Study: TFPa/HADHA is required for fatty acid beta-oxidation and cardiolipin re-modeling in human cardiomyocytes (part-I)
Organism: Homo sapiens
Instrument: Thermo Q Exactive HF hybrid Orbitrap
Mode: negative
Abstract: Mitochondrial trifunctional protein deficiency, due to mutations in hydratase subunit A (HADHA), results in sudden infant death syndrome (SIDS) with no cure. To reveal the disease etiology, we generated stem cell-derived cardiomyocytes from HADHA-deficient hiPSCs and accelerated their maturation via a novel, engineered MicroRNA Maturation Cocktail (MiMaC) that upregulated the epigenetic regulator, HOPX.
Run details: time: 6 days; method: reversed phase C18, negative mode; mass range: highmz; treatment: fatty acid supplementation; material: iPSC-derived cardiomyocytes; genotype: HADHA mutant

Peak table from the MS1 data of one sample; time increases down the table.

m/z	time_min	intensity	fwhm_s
1540.0099	3.90	2.2e4	3
1235.7279	3.90	1.9e4	3
1518.0293	3.90	3.2e4	2
1685.9733	3.90	1.8e4	2
1384.9211	3.90	1.8e4	2
1648.0318	3.91	7.8e4	2
1623.9835	3.91	7.7e4	2
1588.0075	3.91	5.8e4	2
1672.0291	3.91	4.7e4	2
1670.0087	3.91	2.9e4	2
1730.0437	3.91	2.6e4	2
1643.0296	3.91	2.5e4	2
1663.9980	3.91	2.3e4	2
1724.0245	3.91	2.0e4	3
1580.0334	3.91	6.5e4	2
1651.0034	3.91	5.8e4	2
1602.0096	3.91	4.2e4	2
1605.0335	3.91	2.5e4	5
1612.0057	3.91	2.4e4	3
1708.9597	3.91	1.7e4	3
1603.0143	3.92	3.4e4	3
1613.0083	3.92	2.3e4	2
1702.0417	3.92	3.4e4	7
1407.0092	3.92	2.4e4	2
1408.0120	3.93	2.0e4	2
1676.0247	3.95	6.9e4	2
1493.0087	3.95	5.5e4	2
1734.0308	3.95	3.5e4	3
1789.0561	3.95	2.8e4	2
1709.9776	3.95	2.6e4	6
1758.0206	3.95	1.9e4	3
1223.7294	3.95	1.7e4	3
1575.0084	3.95	1.7e4	2
1855.9495	3.96	2.0e4	3
1688.0102	3.96	5.9e4	3
1817.9822	3.96	2.8e4	3
1713.0131	3.96	2.7e4	3
1773.9785	3.96	1.8e4	3
1771.9727	3.97	2.0e4	3
1666.0301	3.97	1.2e5	3
1795.9830	3.97	9.2e4	3
1760.0087	3.97	7.9e4	3
1689.0147	3.97	5.9e4	3
1691.0370	3.97	5.5e4	3
1902.0376	3.97	4.7e4	2
1814.0179	3.97	4.7e4	2
1835.9947	3.97	4.3e4	3
1842.0112	3.97	4.2e4	3
1877.9833	3.97	3.3e4	3
1753.9930	3.97	3.3e4	2
1551.9936	3.97	3.1e4	2
1880.9714	3.97	2.9e4	3
1737.0073	3.97	2.9e4	4
1609.0378	3.97	2.8e4	2
1818.9817	3.97	2.7e4	3
1896.0209	3.97	2.4e4	3
1905.0142	3.97	2.3e4	5
1782.0047	3.97	2.0e4	4
1846.0188	3.97	1.9e4	2
1793.9533	3.97	1.9e4	3
1918.0023	3.97	1.9e4	3
1856.9457	3.97	1.8e4	3
1875.9667	3.97	1.7e4	2
1772.9783	3.97	1.8e4	3
1714.0263	3.98	1.1e5	3
1470.9266	3.98	2.9e4	2
1678.0407	3.98	6.7e4	5
1825.0118	3.98	3.7e4	7
1845.0062	3.98	2.1e4	5
1904.0125	3.98	2.1e4	2
1906.0025	3.98	1.9e4	4
1883.9972	3.98	1.8e4	3
1448.9449	3.98	1.8e4	2
1846.0456	3.99	6.1e4	2
1862.0006	3.99	2.2e4	4
1786.0292	3.99	3.6e4	2
1840.0253	3.99	2.3e4	3
1928.0522	4.00	1.8e4	1
1923.0341	4.00	1.7e4	2
1763.0242	4.00	2.9e4	8
1870.0203	4.00	2.5e4	5
1848.0194	4.00	8.2e4	4
1894.0392	4.00	3.7e4	4
1496.9423	4.00	3.5e4	2
1910.0021	4.00	2.7e4	5
1474.9603	4.00	2.3e4	2
1827.0221	4.00	2.0e4	6
1930.0161	4.00	2.0e4	4
1932.0117	4.00	2.0e4	5
1690.0200	4.01	4.4e4	6
1578.0097	4.01	3.3e4	2
1957.0402	4.01	1.7e4	4
1680.0610	4.02	1.3e5	5
1570.0582	4.02	9.9e4	2
1728.0566	4.02	9.9e4	3
1866.0433	4.02	8.7e4	3
1594.0577	4.02	8.2e4	2
1850.0181	4.02	7.2e4	4
1868.0507	4.02	6.7e4	3
1806.0279	4.02	5.4e4	3
1955.0668	4.02	5.2e4	3
1756.0975	4.02	4.8e4	2
1823.0463	4.02	4.5e4	3
1734.0997	4.02	4.5e4	2
1618.0391	4.02	4.2e4	4
1858.0438	4.02	3.9e4	3
1608.0487	4.02	3.6e4	3
1895.0450	4.02	3.5e4	4
1948.0457	4.02	3.5e4	2
1546.0433	4.02	3.2e4	2
1891.0245	4.02	2.9e4	4
1826.0148	4.02	2.7e4	7
1582.0514	4.02	2.6e4	2
1642.0377	4.02	2.2e4	5
1950.0503	4.02	2.0e4	3
1934.0169	4.02	1.9e4	4
1648.0869	4.02	1.8e4	2
1573.0720	4.02	1.7e4	2
1812.0387	4.02	9.6e4	3
1768.3629	4.02	5.6e4	2
1888.0258	4.02	5.0e4	4
1209.7258	4.02	3.9e4	2
1767.7018	4.02	3.1e4	2
1940.0479	4.02	2.2e4	3
1970.0261	4.02	2.0e4	4
1828.0179	4.02	2.0e4	6
1802.0142	4.02	1.7e4	9
1768.4453	4.02	2.3e4	2
1694.0540	4.03	1.3e5	6
1867.0472	4.03	1.0e5	2
1732.0892	4.03	9.9e4	2
1647.0843	4.03	5.8e4	2
1572.0655	4.03	4.7e4	2
1954.0638	4.03	4.7e4	2
1768.3053	4.03	4.5e4	2
1542.0262	4.03	3.3e4	2
1809.0340	4.03	3.1e4	4
1223.7432	4.03	2.9e4	2
1956.0668	4.03	2.9e4	4
1664.0710	4.03	1.8e4	2
1235.7448	4.03	1.7e4	2
1876.0431	4.03	5.5e4	4
1518.0268	4.03	4.3e4	2
1767.7840	4.03	4.3e4	2
1890.0302	4.03	3.8e4	3
1869.0411	4.03	3.5e4	4
1949.0511	4.03	3.3e4	3
1617.0243	4.03	3.2e4	4
1723.0752	4.03	2.9e4	2
1780.0617	4.03	2.9e4	1
1479.9849	4.03	2.6e4	5
1896.0479	4.03	2.4e4	4
1931.0201	4.03	2.2e4	5
1971.0278	4.03	2.0e4	4
1554.0077	4.03	1.7e4	1
1787.0639	4.03	3.3e4	3
1477.9810	4.03	1.9e4	2
1892.0405	4.03	1.8e4	2
1846.0154	4.04	1.8e4	3
1816.0715	4.04	8.8e4	2
1498.9532	4.04	3.2e4	4
1661.0786	4.04	2.4e4	4
1476.9721	4.04	2.0e4	4
1898.0576	4.04	1.8e4	3
1786.0598	4.05	3.1e4	3
1788.0474	4.05	2.9e4	6
1640.0829	4.05	3.7e4	2
1665.0184	4.05	2.6e4	3
1746.0837	4.06	9.0e4	3
1643.0423	4.06	4.8e4	4
1738.0218	4.06	2.9e4	3
1824.0245	4.06	2.3e4	4
1726.0414	4.06	1.9e4	3
1584.0858	4.06	1.8e4	2
1616.0291	4.06	1.8e4	2
1626.0123	4.06	1.7e4	4
1767.0624	4.06	1.0e5	3
1619.0469	4.06	3.1e4	5
1472.0723	4.06	2.9e4	2
1737.0182	4.06	2.5e4	3
1534.0730	4.07	3.7e4	2
1713.0133	4.08	1.7e4	4
1277.7366	4.10	1.8e4	2
1682.0747	4.13	4.5e4	2
1243.7608	4.13	3.3e4	3
1655.0472	4.13	3.1e4	3
1658.0775	4.14	5.4e4	2
1596.0751	4.14	4.4e4	2
1680.0655	4.14	4.2e4	2
1684.0922	4.14	3.8e4	2
1584.0777	4.14	3.3e4	2
1618.0570	4.14	3.1e4	2
1644.0769	4.14	3.0e4	2
1606.0368	4.14	3.0e4	3
1708.0966	4.14	2.8e4	3
1623.0992	4.14	2.8e4	2
1706.0748	4.14	2.8e4	3
1500.0972	4.14	2.4e4	2
1652.0227	4.14	2.3e4	3
1730.0801	4.14	2.0e4	2
